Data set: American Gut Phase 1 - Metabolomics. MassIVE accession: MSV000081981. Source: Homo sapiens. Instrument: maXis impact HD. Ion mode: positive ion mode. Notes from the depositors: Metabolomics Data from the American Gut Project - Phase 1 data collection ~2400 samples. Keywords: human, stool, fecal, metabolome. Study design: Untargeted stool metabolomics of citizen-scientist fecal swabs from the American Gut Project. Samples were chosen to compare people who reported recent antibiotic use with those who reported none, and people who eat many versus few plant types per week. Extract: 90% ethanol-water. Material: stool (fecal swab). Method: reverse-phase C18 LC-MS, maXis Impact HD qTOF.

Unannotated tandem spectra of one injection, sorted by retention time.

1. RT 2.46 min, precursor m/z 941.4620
MEDIUM | 185.0531; 195.1089; 294.1794; 295.1838; 318.1537; 331.1242; 428.1831; 612.3370; 624.2955; 725.3458; 726.3534
TALL | 395.2299; 611.3376; 941.4595

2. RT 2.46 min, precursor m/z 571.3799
SHORT | 89.0579; 126.0500; 138.0530; 199.1794; 246.1912; 270.0869; 287.1010; 328.2057; 381.1167; 569.2041
MEDIUM | 571.3770
TALL | 86.0945; 245.1830; 327.1980

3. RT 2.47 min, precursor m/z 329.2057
SHORT | 87.0425; 90.0613; 134.0876; 178.1140; 195.1195; 221.1362; 239.1465; 283.1732; 329.2072
TALL | 89.0580; 133.0840; 177.1106; 327.1998

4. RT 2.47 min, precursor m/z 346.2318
SHORT | 90.0616; 134.0883; 178.1139; 183.0772; 221.1371; 239.1477; 283.1736; 329.2046; 344.2270
MEDIUM | 177.1105
TALL | 89.0581; 133.0841; 327.2000; 328.2037

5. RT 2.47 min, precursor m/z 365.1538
MEDIUM | 305.1550
TALL | 363.1615; 365.1569

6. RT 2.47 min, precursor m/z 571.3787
SHORT | 132.1016; 177.1105; 199.1782; 217.1168; 227.1759; 244.0973; 246.0843; 315.0799; 569.2816; 571.3826
MEDIUM | 86.0951; 246.1866
TALL | 245.1835; 327.1973

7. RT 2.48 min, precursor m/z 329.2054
SHORT | 90.0615; 107.0686; 131.0681; 134.0878; 178.1132; 195.1212; 221.1364; 239.1478; 283.1739; 329.2051
TALL | 89.0582; 133.0841; 177.1101; 327.1997

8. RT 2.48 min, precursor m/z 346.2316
SHORT | 90.0611; 134.0874; 178.1140; 183.0774; 221.1367; 239.1475; 283.1739; 329.2050; 344.2270
MEDIUM | 177.1104; 328.2032
TALL | 89.0583; 133.0840; 327.1998

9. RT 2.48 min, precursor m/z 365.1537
MEDIUM | 305.1548; 365.1587
TALL | 363.1617

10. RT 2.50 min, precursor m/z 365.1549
SHORT | 365.1604
MEDIUM | 305.1556
TALL | 363.1612

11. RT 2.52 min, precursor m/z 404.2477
SHORT | 88.0462; 264.1494
MEDIUM | 131.0675; 175.0920; 177.1092; 219.1218; 263.1496; 273.0974; 352.2041; 369.2086
TALL | 87.0425; 133.0837; 351.1965; 404.2485

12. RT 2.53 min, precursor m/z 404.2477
SHORT | 245.1338; 369.2118; 385.2031
MEDIUM | 89.0581; 113.0568; 131.0668; 133.0834; 175.0956; 177.1106; 263.1484; 352.2062; 404.2519
TALL | 87.0424; 351.2012

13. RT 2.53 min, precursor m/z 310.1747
SHORT | 100.0551; 103.0394; 134.0920; 177.0535; 205.0920; 218.0820; 238.1941; 258.0645; 264.0959; 276.1788; 308.1455
MEDIUM | 100.0753; 293.1527
TALL | 310.1730

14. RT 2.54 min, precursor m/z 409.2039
SHORT | 86.0949; 120.0799; 169.0923; 201.1195; 228.1320; 229.1195; 230.1375; 279.1679; 389.2226; 392.1908; 407.2434
MEDIUM | 407.1882
TALL | 391.1950; 409.2044

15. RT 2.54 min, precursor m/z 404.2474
SHORT | 170.0852; 177.1113; 261.1643
MEDIUM | 86.0911; 89.0574; 117.0727; 117.0851; 131.0704; 133.0845; 263.1462; 385.2108
TALL | 87.0422; 351.2011; 404.2456

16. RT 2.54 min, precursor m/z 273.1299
SHORT | 82.0648; 84.0831; 86.0945; 129.0976; 134.0754; 135.0893; 138.0792; 144.0976; 150.9188; 166.0851; 183.0896; 202.0534; 214.1019
TALL | 273.1308

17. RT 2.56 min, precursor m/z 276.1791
MEDIUM | 88.0746; 97.0994; 116.0671; 118.0662; 119.0645; 137.0837; 173.0625; 184.0704; 212.1635; 258.1735; 260.0900; 274.1820
TALL | 134.0799; 276.1829

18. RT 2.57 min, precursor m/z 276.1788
SHORT | 141.0716; 146.1205; 231.1091
MEDIUM | 155.0625; 156.0826; 202.0846; 203.0873; 212.1637; 258.0770; 258.1692
TALL | 134.0801; 159.0901; 184.0750; 276.1795

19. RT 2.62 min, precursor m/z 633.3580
SHORT | 130.0655; 133.0860; 159.0860; 167.0483; 177.1094; 409.1716; 630.2852
MEDIUM | 116.0681; 120.0789; 163.0359; 264.1370; 371.2273; 633.3571
TALL | 263.1370

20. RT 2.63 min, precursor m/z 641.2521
SHORT | 163.0373; 221.1385
MEDIUM | 89.0591; 133.0841; 156.0100; 177.1096; 271.0299; 372.2289
TALL | 371.2267

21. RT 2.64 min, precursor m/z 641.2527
SHORT | 156.0107; 271.0312; 327.1990
MEDIUM | 89.0581; 133.0843; 163.0357; 177.1109; 372.2301
TALL | 371.2255

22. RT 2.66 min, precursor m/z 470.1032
SHORT | 85.0243; 117.1022; 147.0201; 164.0311; 187.1055; 325.0959; 326.0851; 449.2032; 468.1938; 468.2300
MEDIUM | 163.0384; 467.2457
TALL | 162.0349; 324.0906

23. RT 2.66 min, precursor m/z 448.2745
MEDIUM | 110.0722; 131.0673; 157.0796; 175.0962; 177.1184; 201.1097; 237.0943; 396.2304; 446.1971; 446.2535
TALL | 87.0427; 89.0580; 395.2230; 448.2699

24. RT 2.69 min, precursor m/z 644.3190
SHORT | 217.0963; 304.1695; 462.2974; 586.6083; 624.6165; 625.3062; 626.2916; 631.2520; 641.1562; 642.2526
MEDIUM | 482.2682; 641.2429
TALL | 481.2601; 644.3186

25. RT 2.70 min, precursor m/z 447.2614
SHORT | 235.1120; 367.1896; 430.2361
MEDIUM | 87.0424; 147.0633; 177.1136; 191.0899; 412.2241; 447.2599
TALL | 89.0583; 103.0374; 133.0846; 411.2219; 429.2296

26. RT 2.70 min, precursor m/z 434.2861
SHORT | 87.0430; 134.0879; 221.1366; 265.1633; 327.2004; 371.2274; 417.2580; 434.2836
MEDIUM | 177.1104; 416.2564
TALL | 89.0580; 133.0842; 415.2527; 432.2793

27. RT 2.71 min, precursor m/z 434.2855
SHORT | 134.0874; 221.1368; 227.1027; 265.1626; 309.1895; 327.2000; 371.2264; 417.2578
MEDIUM | 177.1104; 416.2565
TALL | 89.0582; 133.0841; 415.2529; 432.2794

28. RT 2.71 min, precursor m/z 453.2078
SHORT | 363.1629; 407.1869
TALL | 451.2140; 453.2085

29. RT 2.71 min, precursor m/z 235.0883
SHORT | 178.9983; 183.0867; 207.0580
MEDIUM | 116.9596; 139.0503; 146.0370; 160.0418; 182.0536; 205.0187; 213.0801; 214.0790; 231.0291
TALL | 147.0352; 235.0893

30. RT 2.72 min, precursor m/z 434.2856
SHORT | 134.0878; 178.1140; 221.1365; 227.1024; 265.1627; 327.1994; 371.2259; 417.2584
MEDIUM | 177.1104; 416.2562
TALL | 89.0581; 133.0842; 415.2525; 432.2791

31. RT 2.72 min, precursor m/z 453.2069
SHORT | 393.2116
TALL | 451.2142; 453.2091

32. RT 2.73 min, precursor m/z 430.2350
SHORT | 87.0426; 103.0372; 221.1363; 265.1627; 327.2003; 371.2270
MEDIUM | 177.1104; 416.2558
TALL | 89.0582; 133.0842; 415.2527

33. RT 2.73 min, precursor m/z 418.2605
SHORT | 87.0422; 135.0884; 221.1365; 222.1398; 328.2043; 372.2311
MEDIUM | 90.0617; 178.1137; 415.2539
TALL | 89.0581; 133.0842; 134.0875; 177.1104; 416.2561

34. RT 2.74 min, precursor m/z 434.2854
SHORT | 134.0875; 221.1362; 227.1029; 265.1627; 327.2004; 371.2263; 417.2585; 434.2846
MEDIUM | 177.1101; 416.2560
TALL | 89.0582; 133.0842; 415.2527; 432.2793

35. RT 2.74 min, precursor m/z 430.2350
SHORT | 87.0426; 103.0375; 221.1367; 265.1631; 309.1896; 327.2012; 371.2269
MEDIUM | 177.1102; 416.2564
TALL | 89.0582; 133.0843; 415.2528

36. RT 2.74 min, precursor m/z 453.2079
MEDIUM | 393.2079; 453.2101
TALL | 451.2137

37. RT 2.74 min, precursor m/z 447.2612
SHORT | 131.0688; 191.0903; 235.1164; 411.2214
MEDIUM | 87.0425; 147.0627; 177.1099; 393.2093; 430.2366; 447.2631
TALL | 89.0584; 103.0370; 133.0843; 429.2317

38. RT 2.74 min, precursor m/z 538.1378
SHORT | 141.0198; 152.0669; 183.0263; 184.0263; 228.1043; 229.0993; 521.1307
MEDIUM | 227.1037; 346.0710; 520.1278; 538.1366
TALL | 140.0147; 165.0525; 182.0249

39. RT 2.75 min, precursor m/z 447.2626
SHORT | 87.0429; 131.0684; 147.0638; 191.0894; 235.1163; 383.2250; 393.2094; 447.2623
MEDIUM | 89.0583; 133.0840; 177.1109; 430.2350
TALL | 103.0372; 429.2328

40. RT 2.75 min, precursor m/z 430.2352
SHORT | 87.0423; 103.0373; 131.0694; 221.1365; 265.1622; 327.1995; 371.2252
MEDIUM | 177.1105; 416.2559
TALL | 89.0581; 133.0842; 415.2523

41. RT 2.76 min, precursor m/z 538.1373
SHORT | 141.0177; 228.0998; 262.0464; 302.0456; 522.1284
MEDIUM | 183.0284; 184.0210; 227.1048; 520.1270; 538.1406
TALL | 140.0149; 165.0530; 182.0251; 346.0706

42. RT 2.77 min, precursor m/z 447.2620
SHORT | 87.0423; 147.0635; 191.0904; 235.1156; 383.2248; 393.2081; 411.2203
MEDIUM | 89.0583; 103.0374; 133.0841; 177.1104; 430.2350; 447.2628
TALL | 429.2319

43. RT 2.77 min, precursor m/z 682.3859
SHORT | 87.0417; 134.0871; 207.0642; 505.3167; 663.2924; 679.2614
MEDIUM | 89.0581; 133.0849; 525.2904; 569.3259
TALL | 177.1103; 503.3080; 504.3069; 682.3895

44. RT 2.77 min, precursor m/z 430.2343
SHORT | 87.0431; 131.0680; 134.0881; 175.0947; 221.1376; 265.1620; 327.2002; 430.2378
MEDIUM | 103.0370; 177.1098; 416.2563
TALL | 89.0581; 133.0848; 415.2526

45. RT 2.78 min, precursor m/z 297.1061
SHORT | 163.0900; 206.0966
MEDIUM | 80.0479; 105.0335; 205.0922; 225.1242; 233.0904; 279.0960; 297.1023
TALL | 122.0229; 152.0332; 179.1179; 180.0296; 251.1038

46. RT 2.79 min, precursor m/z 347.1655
SHORT | 101.0699; 135.0174; 154.0676; 177.1098; 201.1776; 215.1386; 230.1409; 233.1661; 244.0018; 313.7946; 345.1217
MEDIUM | 86.0954; 345.1534
TALL | 347.1653

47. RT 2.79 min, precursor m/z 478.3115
SHORT | 134.0880; 221.1365; 265.1631; 309.1893; 371.2254; 415.2525; 461.2851; 478.3106
MEDIUM | 177.1102; 460.2825
TALL | 89.0581; 133.0842; 459.2790; 476.3057

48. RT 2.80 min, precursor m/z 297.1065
MEDIUM | 124.0363; 153.0334; 180.2128; 223.1041; 225.1214; 233.0909; 252.0919
TALL | 122.0225; 152.0327; 179.1126; 180.0276; 205.0965; 251.1010; 297.1049

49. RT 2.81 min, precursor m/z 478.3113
SHORT | 134.0878; 221.1364; 249.1155; 265.1623; 309.1896; 415.2524; 461.2848; 478.3123
MEDIUM | 177.1101; 460.2823
TALL | 89.0581; 133.0841; 459.2788; 476.3052

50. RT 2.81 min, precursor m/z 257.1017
MEDIUM | 125.0236; 138.0337; 148.0383; 161.0443; 178.9955; 205.0239; 233.0666; 240.1947; 249.0308
TALL | 147.0353; 182.0553; 204.0706; 235.0892; 257.1012

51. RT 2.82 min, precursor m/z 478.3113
SHORT | 221.1365; 249.1165; 265.1628; 309.1896; 371.2257; 415.2523; 461.2846; 478.3113
MEDIUM | 177.1105; 460.2829
TALL | 89.0581; 133.0842; 459.2796; 476.3059

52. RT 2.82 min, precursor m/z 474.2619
SHORT | 87.0428; 103.0374; 221.1366; 265.1626; 309.1912; 371.2255; 415.2528
MEDIUM | 177.1106; 460.2823
TALL | 89.0583; 133.0841; 459.2793

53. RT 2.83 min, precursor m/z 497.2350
SHORT | 437.2350
MEDIUM | 497.2372
TALL | 495.2403

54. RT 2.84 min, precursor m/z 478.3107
SHORT | 134.0876; 221.1367; 265.1629; 309.1899; 371.2252; 415.2527; 461.2839; 478.3103
MEDIUM | 177.1104; 460.2830
TALL | 89.0583; 133.0843; 459.2797; 476.3062

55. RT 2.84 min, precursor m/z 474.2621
SHORT | 87.0427; 103.0375; 131.0685; 221.1365; 265.1636; 309.1890; 371.2270; 415.2527
MEDIUM | 177.1104; 460.2824
TALL | 89.0582; 133.0843; 459.2791

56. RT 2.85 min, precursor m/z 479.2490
SHORT | 90.0620; 134.0880; 221.1368; 265.1609; 415.2532; 461.2856
MEDIUM | 177.1107; 477.3089; 479.2492
TALL | 89.0580; 133.0840; 459.2797; 460.2832; 476.3063

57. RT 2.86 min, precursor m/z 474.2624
SHORT | 87.0431; 103.0377; 175.0952; 221.1360; 239.1503; 265.1635; 371.2257; 415.2520; 474.2637
MEDIUM | 177.1097; 460.2825
TALL | 89.0580; 133.0843; 459.2793

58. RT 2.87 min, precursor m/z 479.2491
SHORT | 87.0420; 134.0901; 221.1376; 415.2529; 420.1783; 461.2840
MEDIUM | 177.1106; 477.3081
TALL | 89.0584; 133.0835; 459.2782; 460.2834; 476.3029; 479.2480

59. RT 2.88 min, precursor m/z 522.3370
SHORT | 87.0423; 134.0877; 221.1367; 265.1621; 309.1890; 459.2802; 505.3106; 522.3370
MEDIUM | 177.1103; 504.3084
TALL | 89.0581; 133.0843; 503.3055; 520.3323

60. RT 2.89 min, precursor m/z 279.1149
MEDIUM | 86.0951; 125.0241; 138.0326; 160.0418; 177.0546; 179.0015; 182.0584; 204.0737; 205.0105; 223.0145
TALL | 120.0792; 147.0372; 249.0387; 279.1154

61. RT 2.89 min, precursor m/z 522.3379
SHORT | 134.0878; 221.1367; 265.1629; 271.1291; 309.1892; 459.2783; 505.3113; 522.3377
MEDIUM | 177.1104; 504.3092
TALL | 89.0582; 133.0842; 503.3056; 520.3325

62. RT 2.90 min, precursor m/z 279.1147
MEDIUM | 138.0318; 160.0463; 182.0587; 256.1014
TALL | 89.0596; 120.0785; 147.0360; 161.0484; 178.9945; 204.0714; 205.0905; 249.0349; 257.1043; 279.1173

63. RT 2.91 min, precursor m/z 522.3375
SHORT | 87.0427; 134.0878; 221.1361; 265.1628; 309.1890; 459.2795; 505.3125; 522.3375
MEDIUM | 177.1102; 504.3089
TALL | 89.0581; 133.0840; 503.3056; 520.3324

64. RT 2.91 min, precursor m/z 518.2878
SHORT | 87.0424; 103.0370; 131.0690; 134.0876; 221.1366; 265.1628; 309.1887; 415.2528; 459.2788
MEDIUM | 177.1104; 504.3094
TALL | 89.0581; 133.0842; 503.3058

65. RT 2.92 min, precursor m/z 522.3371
SHORT | 87.0427; 90.0615; 134.0877; 221.1363; 265.1628; 459.2787; 505.3102; 522.3363
MEDIUM | 177.1103; 504.3092
TALL | 89.0582; 133.0841; 503.3057; 520.3329

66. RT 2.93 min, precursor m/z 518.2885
SHORT | 87.0427; 103.0372; 131.0679; 134.0876; 221.1363; 265.1627; 309.1891; 459.2814
MEDIUM | 177.1102; 504.3086
TALL | 89.0582; 133.0844; 503.3057

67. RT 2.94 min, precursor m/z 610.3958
SHORT | 128.0693; 255.2101; 287.0553; 590.3621; 594.3904
TALL | 592.3851; 593.3886; 610.3946

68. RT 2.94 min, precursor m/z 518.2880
SHORT | 87.0427; 131.0684; 147.0637; 221.1357; 265.1651; 309.1911; 459.2812; 518.2870
MEDIUM | 103.0372; 177.1101; 504.3090
TALL | 89.0579; 133.0841; 503.3049

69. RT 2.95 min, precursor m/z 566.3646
SHORT | 87.0426; 221.1371; 265.1631; 309.1893; 549.3386; 566.3644
MEDIUM | 89.0580; 133.0840; 177.1101; 548.3355
TALL | 547.3315; 564.3585

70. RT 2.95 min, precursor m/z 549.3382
SHORT | 87.0424; 131.0686; 134.0878; 178.1142; 265.1631; 309.1895; 353.2174; 503.3050; 549.3368
MEDIUM | 221.1368
TALL | 89.0582; 133.0841; 177.1102; 547.3316

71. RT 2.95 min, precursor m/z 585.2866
SHORT | 89.0565
TALL | 583.2936; 585.2889

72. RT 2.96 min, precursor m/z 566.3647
SHORT | 87.0427; 134.0879; 221.1362; 265.1618; 293.1428; 309.1892; 549.3378; 566.3645
MEDIUM | 177.1103; 548.3353
TALL | 89.0582; 133.0842; 547.3318; 564.3586

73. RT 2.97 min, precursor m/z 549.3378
SHORT | 87.0424; 131.0680; 134.0875; 178.1136; 265.1631; 309.1886; 353.2159; 503.3049; 549.3383
MEDIUM | 221.1367
TALL | 89.0582; 133.0842; 177.1103; 547.3322

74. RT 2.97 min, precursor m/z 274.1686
SHORT | 87.0427; 116.0359; 131.0654; 151.0963; 164.1058; 199.1257; 221.1361
MEDIUM | 80.0521; 102.0669; 124.0782; 155.0970; 177.1112
TALL | 89.0579; 133.0846

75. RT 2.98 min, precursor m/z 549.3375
SHORT | 87.0424; 134.0876; 175.0943; 178.1137; 309.1888; 353.2147; 503.3064; 549.3375
MEDIUM | 221.1365; 265.1624
TALL | 89.0581; 133.0842; 177.1103; 547.3315

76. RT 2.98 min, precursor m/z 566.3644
SHORT | 87.0427; 90.0620; 134.0872; 221.1366; 265.1618; 549.3379; 566.3658
MEDIUM | 177.1105; 548.3359
TALL | 89.0581; 133.0841; 547.3318; 564.3588

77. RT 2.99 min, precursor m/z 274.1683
SHORT | 90.0605; 135.1026; 168.1102; 178.1176; 213.1179
MEDIUM | 111.0691; 124.0791; 146.0904; 155.0973
TALL | 80.0523; 89.0584; 102.0660; 133.0844; 177.1105

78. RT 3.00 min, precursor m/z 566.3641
SHORT | 87.0428; 90.0616; 134.0872; 221.1360; 265.1619; 503.3062; 549.3370; 566.3646
MEDIUM | 177.1106; 548.3352
TALL | 89.0582; 133.0843; 547.3326; 564.3591

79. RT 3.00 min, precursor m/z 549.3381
SHORT | 87.0424; 131.0682; 134.0872; 175.0941; 265.1632; 309.1887; 459.2791; 503.3066; 549.3389
MEDIUM | 221.1364
TALL | 89.0582; 133.0842; 177.1103; 547.3323

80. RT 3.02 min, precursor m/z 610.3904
SHORT | 87.0427; 177.1103; 221.1361; 593.3682; 610.3892
MEDIUM | 89.0581; 133.0844; 592.3646
TALL | 591.3585; 608.3852

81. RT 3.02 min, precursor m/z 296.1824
SHORT | 90.0616; 111.0706; 133.0478; 142.0890; 221.1362
MEDIUM | 80.0526; 87.0434; 102.0650; 124.0802; 146.0947; 155.0968; 177.1111
TALL | 89.0581; 133.0841

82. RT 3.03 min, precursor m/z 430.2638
SHORT | 236.7438; 250.1940
MEDIUM | 89.0594; 103.0368; 177.1127; 221.1381; 235.1245; 268.2011; 414.2484; 415.2500
TALL | 87.0425; 133.0838; 413.2379; 428.2502

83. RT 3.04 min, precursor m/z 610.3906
SHORT | 87.0426; 221.1365; 265.1627; 309.1883; 593.3664; 610.3909
MEDIUM | 89.0583; 133.0842; 177.1104; 592.3631
TALL | 591.3586; 608.3856

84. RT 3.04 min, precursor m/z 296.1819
SHORT | 90.0614; 111.0716; 134.0858; 164.1021; 199.1238; 221.1391
MEDIUM | 80.0537; 102.0655; 124.0804; 146.0933; 155.0979
TALL | 89.0580; 133.0842; 177.1099

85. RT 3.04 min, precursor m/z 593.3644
SHORT | 87.0425; 131.0686; 134.0876; 175.0946; 265.1635; 309.1882; 353.2151; 547.3322; 593.3648
MEDIUM | 221.1361
TALL | 89.0580; 133.0843; 177.1104; 591.3589

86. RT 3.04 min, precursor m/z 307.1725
SHORT | 87.0423; 134.0918; 155.1180; 164.0735; 166.0896; 221.1312; 222.0774
MEDIUM | 90.0631; 177.1113; 188.1035; 265.1654
TALL | 89.0580; 133.0835; 144.0754

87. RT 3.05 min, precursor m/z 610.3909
SHORT | 87.0426; 221.1370; 265.1625; 309.1892; 593.3672; 610.3902
MEDIUM | 89.0581; 133.0843; 177.1104; 592.3639
TALL | 591.3583; 608.3855

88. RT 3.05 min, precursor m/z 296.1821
SHORT | 87.0423; 90.0619; 111.0717; 131.0692; 178.1153; 221.1309
MEDIUM | 80.0528; 102.0660; 124.0789; 146.0921; 155.0976; 177.1111
TALL | 89.0581; 133.0842

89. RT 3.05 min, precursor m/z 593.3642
SHORT | 87.0427; 131.0689; 134.0878; 175.0945; 265.1630; 309.1892; 353.2151; 547.3319; 593.3647
MEDIUM | 221.1368
TALL | 89.0581; 133.0842; 177.1103; 591.3585

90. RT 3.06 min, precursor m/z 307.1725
SHORT | 81.0687; 151.0690; 182.0732; 188.0942; 217.1204; 219.0845
MEDIUM | 87.0435; 131.0628; 177.1080; 221.1385
TALL | 89.0588; 133.0851; 144.0758; 166.0890

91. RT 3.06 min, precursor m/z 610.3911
SHORT | 87.0427; 221.1374; 593.3704; 610.3899
MEDIUM | 89.0582; 133.0843; 177.1103; 592.3661
TALL | 591.3584; 608.3854
